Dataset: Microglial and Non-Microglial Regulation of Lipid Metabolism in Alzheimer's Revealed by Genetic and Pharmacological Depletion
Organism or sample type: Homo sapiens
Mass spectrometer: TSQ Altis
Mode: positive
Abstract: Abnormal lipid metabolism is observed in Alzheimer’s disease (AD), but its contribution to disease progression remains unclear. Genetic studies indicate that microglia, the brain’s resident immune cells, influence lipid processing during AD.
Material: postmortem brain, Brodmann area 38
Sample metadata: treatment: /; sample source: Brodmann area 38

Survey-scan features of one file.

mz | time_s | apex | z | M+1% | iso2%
524.3 | 51 | 2.4e5 | - | - | -
521.3 | 51 | 2.3e5 | - | - | -
528.3 | 51 | 2.1e5 | - | - | -
511.2 | 51 | 1.7e5 | 1 | 53 | -
514.5 | 51 | 9.7e4 | - | - | -
207.0 | 51 | 8.2e5 | 1 | 12 | -
211.0 | 51 | 8.1e5 | - | - | -
209.0 | 51 | 7.7e5 | - | - | -
214.1 | 51 | 4.2e5 | - | - | -
212.1 | 51 | 3.6e5 | - | - | -
544.3 | 51 | 3.2e5 | - | - | -
210.0 | 51 | 2.2e5 | - | - | -
551.8 | 51 | 2.0e5 | - | - | -
485.2 | 52 | 9.4e5 | 1 | 37 | 26
423.2 | 52 | 4.4e5 | 1 | 18 | -
518.2 | 52 | 4.4e5 | - | - | -
455.3 | 52 | 3.9e5 | - | - | -
563.6 | 52 | 3.7e5 | - | - | -
425.1 | 52 | 3.6e5 | - | - | -
547.5 | 52 | 3.5e5 | - | - | -
479.2 | 52 | 3.2e5 | 1 | 45 | -
421.2 | 52 | 3.1e5 | 1 | 32 | -
566.4 | 52 | 3.0e5 | - | - | -
581.6 | 52 | 3.0e5 | - | - | -
437.2 | 52 | 3.0e5 | 1 | 39 | -
517.2 | 52 | 2.8e5 | - | - | -
537.2 | 52 | 2.8e5 | - | - | -
525.3 | 52 | 2.8e5 | - | - | -
565.2 | 52 | 2.7e5 | - | - | -
493.2 | 52 | 2.7e5 | - | - | -
456.2 | 52 | 2.5e5 | - | - | -
503.2 | 52 | 2.3e5 | - | - | -
469.1 | 52 | 2.3e5 | - | - | -
526.2 | 52 | 2.3e5 | - | - | -
568.3 | 52 | 2.2e5 | - | - | -
523.3 | 52 | 2.2e5 | - | - | -
459.2 | 52 | 2.2e5 | - | - | -
531.2 | 52 | 2.2e5 | - | - | -
478.3 | 52 | 2.1e5 | - | - | -
427.2 | 52 | 2.0e5 | - | - | -
460.3 | 52 | 1.9e5 | - | - | -
508.3 | 52 | 1.9e5 | - | - | -
483.2 | 52 | 1.8e5 | - | - | -
527.2 | 52 | 1.8e5 | - | - | -
556.7 | 52 | 1.7e5 | - | - | -
481.3 | 52 | 1.7e5 | - | - | -
457.2 | 52 | 1.5e5 | - | - | -
434.2 | 52 | 1.5e5 | - | - | -
435.2 | 52 | 1.4e5 | - | - | -
461.2 | 52 | 1.4e5 | - | - | -
574.8 | 52 | 1.3e5 | - | - | -
497.3 | 52 | 1.3e5 | - | - | -
482.2 | 52 | 1.2e5 | - | - | -
473.3 | 52 | 1.2e5 | - | - | -
462.2 | 52 | 1.2e5 | - | - | -
424.1 | 52 | 1.1e5 | - | - | -
514.0 | 52 | 1.0e5 | - | - | -
442.1 | 52 | 1.0e5 | - | - | -
490.3 | 52 | 9.9e4 | - | - | -
458.2 | 52 | 8.7e4 | - | - | -
436.2 | 52 | 7.9e4 | - | - | -
588.2 | 53 | 1.5e5 | - | - | -
571.8 | 53 | 1.1e5 | - | - | -
369.3 | 54 | 8.8e5 | - | - | -
367.1 | 54 | 8.1e5 | - | - | -
393.2 | 54 | 8.1e5 | 1 | 19 | -
449.2 | 54 | 4.3e5 | 1 | 38 | -
395.2 | 54 | 3.1e5 | - | - | -
391.2 | 54 | 2.6e5 | - | - | -
375.1 | 54 | 2.3e5 | - | - | -
396.2 | 54 | 2.1e5 | - | - | -
397.2 | 54 | 2.0e5 | - | - | -
388.2 | 54 | 1.9e5 | - | - | -
465.2 | 54 | 1.9e5 | 1 | 39 | -
550.2 | 54 | 1.9e5 | - | - | -
376.2 | 54 | 1.9e5 | - | - | -
488.2 | 54 | 1.8e5 | - | - | -
392.2 | 54 | 1.7e5 | - | - | -
484.2 | 54 | 1.6e5 | - | - | -
373.1 | 54 | 1.6e5 | - | - | -
464.2 | 54 | 1.4e5 | - | - | -
559.8 | 54 | 1.4e5 | - | - | -
451.2 | 54 | 1.3e5 | 1 | 46 | -
439.2 | 54 | 1.3e5 | - | - | -
491.2 | 54 | 1.2e5 | - | - | -
401.9 | 54 | 9.7e4 | - | - | -
242.0 | 55 | 4.2e5 | - | - | -
258.1 | 55 | 1.7e5 | - | - | -
402.3 | 55 | 8.7e5 | - | - | -
403.2 | 55 | 7.0e5 | - | - | -
405.2 | 55 | 4.1e5 | - | - | -
404.2 | 55 | 3.9e5 | - | - | -
429.2 | 55 | 2.0e5 | - | - | -
441.2 | 55 | 1.9e5 | - | - | -
401.2 | 55 | 1.7e5 | - | - | -
453.1 | 55 | 1.4e5 | - | - | -
417.2 | 55 | 1.2e5 | - | - | -
443.2 | 55 | 1.2e5 | - | - | -
433.2 | 55 | 1.1e5 | - | - | -
414.2 | 55 | 1.1e5 | - | - | -
